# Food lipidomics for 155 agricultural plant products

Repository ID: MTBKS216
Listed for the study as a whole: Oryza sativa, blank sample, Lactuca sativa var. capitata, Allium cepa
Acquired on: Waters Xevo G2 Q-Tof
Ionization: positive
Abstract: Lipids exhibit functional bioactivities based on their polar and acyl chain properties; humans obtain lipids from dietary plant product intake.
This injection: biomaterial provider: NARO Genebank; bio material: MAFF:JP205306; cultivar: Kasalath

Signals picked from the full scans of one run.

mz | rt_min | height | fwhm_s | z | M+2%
213.152 | 3.80 | 6.2e2 | 11 | - | -
957.628 | 3.81 | 1.3e3 | 4 | - | -
650.545 | 3.83 | 1.1e3 | 4 | - | -
393.294 | 3.83 | 5.9e2 | 10 | - | -
622.483 | 3.85 | 1.4e3 | 6 | - | -
623.486 | 3.85 | 1.2e3 | 5 | - | -
167.107 | 3.85 | 8.9e2 | 52 | - | -
279.153 | 3.88 | 1.6e3 | 5 | - | -
251.188 | 3.88 | 1.1e3 | 15 | - | -
185.083 | 3.88 | 6.8e2 | 30 | - | -
137.098 | 3.88 | 6.8e2 | 15 | - | -
103.110 | 3.88 | 6.4e2 | 9 | - | -
166.959 | 3.88 | 6.0e2 | 7 | - | -
185.118 | 3.89 | 1.2e3 | 14 | - | -
862.546 | 3.89 | 9.5e2 | 5 | - | -
171.150 | 3.89 | 9.3e2 | 21 | - | -
253.145 | 3.89 | 6.1e2 | 14 | - | -
201.112 | 3.91 | 1.1e3 | 11 | - | -
244.157 | 3.91 | 8.4e2 | 6 | - | -
258.131 | 3.91 | 7.1e2 | 7 | - | -
257.144 | 3.91 | 6.3e2 | 11 | - | -
188.958 | 3.93 | 1.6e3 | 24 | - | -
747.507 | 3.93 | 7.4e2 | 6 | - | -
225.149 | 3.93 | 7.2e2 | 5 | - | -
179.109 | 3.93 | 6.1e2 | 12 | - | -
283.152 | 3.95 | 6.0e2 | 15 | - | -
810.575 | 3.97 | 1.5e3 | 4 | - | -
741.537 | 3.97 | 7.5e2 | 4 | - | -
255.163 | 3.97 | 7.3e2 | 6 | - | -
195.138 | 3.98 | 1.1e3 | 3 | - | -
260.150 | 3.98 | 1.0e3 | 19 | - | -
745.497 | 3.98 | 1.7e3 | 4 | - | -
183.102 | 3.98 | 1.5e3 | 30 | - | -
591.496 | 3.98 | 1.4e3 | 8 | 1 | -
713.491 | 3.98 | 1.1e3 | 5 | - | -
724.524 | 3.98 | 1.0e3 | 4 | - | -
828.558 | 3.98 | 9.1e2 | 2 | - | -
155.111 | 3.98 | 7.1e2 | 11 | - | -
790.553 | 4.00 | 1.4e3 | 3 | - | -
449.330 | 4.00 | 1.0e3 | 8 | - | -
617.520 | 4.02 | 1.5e3 | 3 | - | -
626.539 | 4.02 | 1.2e3 | 9 | - | -
171.104 | 4.02 | 1.1e3 | 17 | - | -
193.144 | 4.02 | 1.0e3 | 27 | - | -
255.160 | 4.02 | 8.9e2 | 36 | - | -
402.349 | 4.02 | 6.5e2 | 3 | - | -
445.364 | 4.03 | 1.2e3 | 4 | - | -
820.523 | 4.03 | 1.1e3 | 5 | - | -
199.174 | 4.03 | 1.0e3 | 7 | - | -
195.103 | 4.03 | 7.9e2 | 5 | - | -
840.606 | 4.04 | 1.7e3 | 9 | - | -
652.558 | 4.04 | 8.9e2 | 6 | - | -
714.500 | 4.06 | 1.5e3 | 8 | - | -
745.563 | 4.06 | 1.1e3 | 7 | - | -
799.513 | 4.08 | 1.5e3 | 5 | - | -
636.493 | 4.08 | 1.4e3 | 6 | - | -
114.091 | 4.08 | 1.0e3 | 6 | - | -
835.603 | 4.10 | 8.9e2 | 7 | - | -
205.089 | 4.10 | 8.4e2 | 10 | - | -
746.556 | 4.10 | 7.9e2 | 6 | - | -
269.248 | 4.10 | 7.5e2 | 15 | - | -
130.157 | 4.10 | 6.6e2 | 16 | - | -
770.564 | 4.11 | 1.2e3 | 16 | - | -
139.047 | 4.11 | 1.0e3 | 9 | - | -
318.190 | 4.11 | 8.6e2 | 9 | - | -
863.561 | 4.11 | 8.1e2 | 7 | - | -
735.555 | 4.11 | 7.8e2 | 6 | - | -
171.103 | 4.11 | 6.9e2 | 14 | - | -
754.530 | 4.13 | 1.4e3 | 7 | - | -
179.105 | 4.13 | 7.9e2 | 22 | - | -
199.098 | 4.13 | 7.5e2 | 26 | - | -
197.121 | 4.13 | 7.4e2 | 11 | - | -
269.176 | 4.13 | 6.0e2 | 15 | - | -
195.131 | 4.15 | 1.1e3 | 10 | - | -
371.312 | 4.15 | 8.9e2 | 7 | - | -
245.140 | 4.15 | 5.9e2 | 12 | - | -
691.504 | 4.18 | 1.3e3 | 8 | 1 | -
171.149 | 4.18 | 1.2e3 | 12 | - | -
730.545 | 4.19 | 1.2e3 | 8 | - | -
201.113 | 4.19 | 8.7e2 | 8 | - | -
253.147 | 4.19 | 5.8e2 | 23 | - | -
760.488 | 4.21 | 1.6e3 | 5 | - | -
769.559 | 4.21 | 1.1e3 | 5 | - | -
153.093 | 4.21 | 8.2e2 | 21 | - | -
769.542 | 4.22 | 1.0e3 | 7 | - | -
311.296 | 4.22 | 7.2e2 | 9 | - | -
276.146 | 4.22 | 5.9e2 | 8 | - | -
190.959 | 4.24 | 1.2e3 | 40 | - | -
129.103 | 4.24 | 9.9e2 | 41 | - | -
966.614 | 4.26 | 1.3e3 | 5 | - | -
844.651 | 4.27 | 9.1e2 | 8 | - | -
229.141 | 4.27 | 7.9e2 | 8 | - | -
255.164 | 4.27 | 6.1e2 | 13 | - | -
802.548 | 4.33 | 1.5e3 | 9 | - | -
267.149 | 4.36 | 7.9e2 | 13 | - | -
195.102 | 4.38 | 8.8e2 | 10 | - | -
757.554 | 4.38 | 6.7e2 | 12 | - | -
141.092 | 4.42 | 1.4e3 | 7 | - | -
371.312 | 4.42 | 8.0e2 | 38 | - | -
444.405 | 4.45 | 9.9e2 | 28 | - | -
733.568 | 4.45 | 9.2e2 | 8 | - | -
193.145 | 4.47 | 1.1e3 | 31 | - | -
183.101 | 4.49 | 1.4e3 | 15 | - | -
814.607 | 4.49 | 1.0e3 | 10 | - | -
429.375 | 4.49 | 1.0e3 | 12 | - | -
269.246 | 4.49 | 6.3e2 | 29 | - | -
201.118 | 4.51 | 8.0e2 | 18 | - | -
195.097 | 4.51 | 5.8e2 | 20 | - | -
967.638 | 4.53 | 7.6e2 | 7 | - | -
399.343 | 4.55 | 1.1e3 | 23 | - | -
797.590 | 4.58 | 1.6e3 | 6 | 2 | -
190.955 | 4.58 | 1.5e3 | 13 | - | -
215.126 | 4.58 | 5.9e2 | 17 | - | -
741.514 | 4.62 | 1.2e3 | 7 | - | -
188.958 | 4.64 | 1.3e3 | 26 | - | -
420.312 | 4.64 | 1.1e3 | 8 | - | -
207.160 | 4.64 | 7.2e2 | 18 | - | -
213.145 | 4.64 | 6.2e2 | 16 | - | -
260.149 | 4.64 | 5.9e2 | 13 | - | -
167.070 | 4.64 | 5.9e2 | 13 | - | -
767.537 | 4.66 | 1.1e3 | 7 | - | -
267.157 | 4.66 | 1.0e3 | 13 | - | -
785.597 | 4.69 | 1.6e3 | 7 | - | -
121.122 | 4.69 | 1.5e3 | 39 | - | -
205.087 | 4.69 | 8.6e2 | 15 | - | -
267.146 | 4.72 | 1.2e3 | 8 | - | -
653.452 | 4.72 | 1.1e3 | 6 | - | -
638.483 | 4.72 | 9.1e2 | 8 | - | -
157.088 | 4.74 | 8.3e2 | 19 | - | -
399.352 | 4.76 | 9.5e2 | 6 | - | -
253.140 | 4.76 | 7.4e2 | 10 | - | -
274.166 | 4.76 | 6.2e2 | 12 | - | -
420.320 | 4.77 | 1.1e3 | 19 | - | -
596.531 | 4.77 | 9.9e2 | 6 | - | -
153.090 | 4.77 | 6.2e2 | 7 | - | -
540.531 | 4.78 | 1.4e3 | 7 | - | -
171.100 | 4.78 | 1.2e3 | 4 | - | -
213.113 | 4.80 | 1.2e3 | 7 | - | -
744.649 | 4.80 | 8.2e2 | 6 | - | -
239.132 | 4.80 | 7.3e2 | 9 | - | -
225.115 | 4.80 | 6.9e2 | 20 | - | -
245.141 | 4.80 | 6.3e2 | 11 | - | -
396.371 | 4.82 | 7.6e2 | 4 | - | -
139.049 | 4.82 | 7.5e2 | 13 | - | -
199.167 | 4.82 | 6.8e2 | 7 | - | -
547.468 | 4.83 | 1.3e3 | 5 | - | -
1074.063 | 4.83 | 7.4e2 | 3 | - | -
213.149 | 4.83 | 6.8e2 | 13 | - | -
395.365 | 4.85 | 1.4e3 | 8 | - | -
195.102 | 4.85 | 6.8e2 | 29 | - | -
288.182 | 4.85 | 6.3e2 | 28 | - | -
229.200 | 4.85 | 6.1e2 | 18 | - | -
589.424 | 4.86 | 1.2e3 | 6 | - | -
195.133 | 4.86 | 7.2e2 | 8 | - | -
211.096 | 4.86 | 6.2e2 | 25 | - | -
397.383 | 4.87 | 9.3e2 | 5 | - | -
139.075 | 4.87 | 8.0e2 | 15 | - | -
428.379 | 4.87 | 6.9e2 | 9 | - | -
758.562 | 4.88 | 1.2e3 | 14 | - | -
167.105 | 4.88 | 8.9e2 | 19 | - | -
1180.869 | 4.88 | 8.6e2 | 3 | - | -
144.988 | 4.88 | 6.9e2 | 8 | - | -
217.195 | 4.90 | 1.2e3 | 4 | - | -
626.572 | 4.90 | 6.1e2 | 4 | - | -
157.086 | 4.90 | 5.8e2 | 5 | - | -
177.165 | 4.91 | 8.5e2 | 4 | - | -
269.248 | 4.91 | 8.4e2 | 13 | - | -
185.112 | 4.91 | 7.2e2 | 7 | - | -
185.080 | 4.91 | 6.2e2 | 8 | - | -
211.133 | 4.92 | 1.4e3 | 34 | - | -
199.096 | 4.92 | 9.9e2 | 7 | - | -
395.374 | 4.94 | 7.4e2 | 9 | - | -
229.142 | 4.97 | 1.1e3 | 14 | - | -
155.113 | 4.97 | 5.9e2 | 9 | - | -
761.603 | 4.99 | 1.2e3 | 8 | - | -
838.642 | 4.99 | 1.2e3 | 8 | - | -
255.160 | 4.99 | 8.3e2 | 16 | - | -
638.561 | 4.99 | 6.8e2 | 10 | - | -
723.421 | 4.99 | 6.6e2 | 8 | - | -
658.485 | 5.01 | 6.9e2 | 6 | - | -
746.570 | 5.03 | 1.6e3 | 5 | - | -
197.118 | 5.03 | 9.6e2 | 9 | - | -
262.163 | 5.03 | 7.3e2 | 6 | - | -
201.111 | 5.06 | 8.2e2 | 37 | - | -
193.141 | 5.09 | 8.4e2 | 23 | - | -
123.117 | 5.09 | 6.1e2 | 11 | - | -
257.231 | 5.09 | 5.9e2 | 8 | - | -
205.196 | 5.12 | 1.7e3 | 7 | - | -
219.212 | 5.12 | 1.6e3 | 7 | - | -
195.067 | 5.12 | 1.4e3 | 9 | - | -
761.581 | 5.12 | 1.3e3 | 9 | - | -
213.108 | 5.12 | 9.7e2 | 15 | - | -
193.195 | 5.12 | 6.4e2 | 7 | - | -
177.056 | 5.12 | 6.2e2 | 26 | - | -
255.122 | 5.12 | 6.1e2 | 18 | - | -
420.319 | 5.15 | 1.3e3 | 6 | - | -
171.148 | 5.15 | 1.2e3 | 20 | - | -
149.134 | 5.15 | 8.9e2 | 9 | - | -
591.444 | 5.15 | 8.4e2 | 20 | - | -
260.151 | 5.15 | 8.3e2 | 26 | - | -
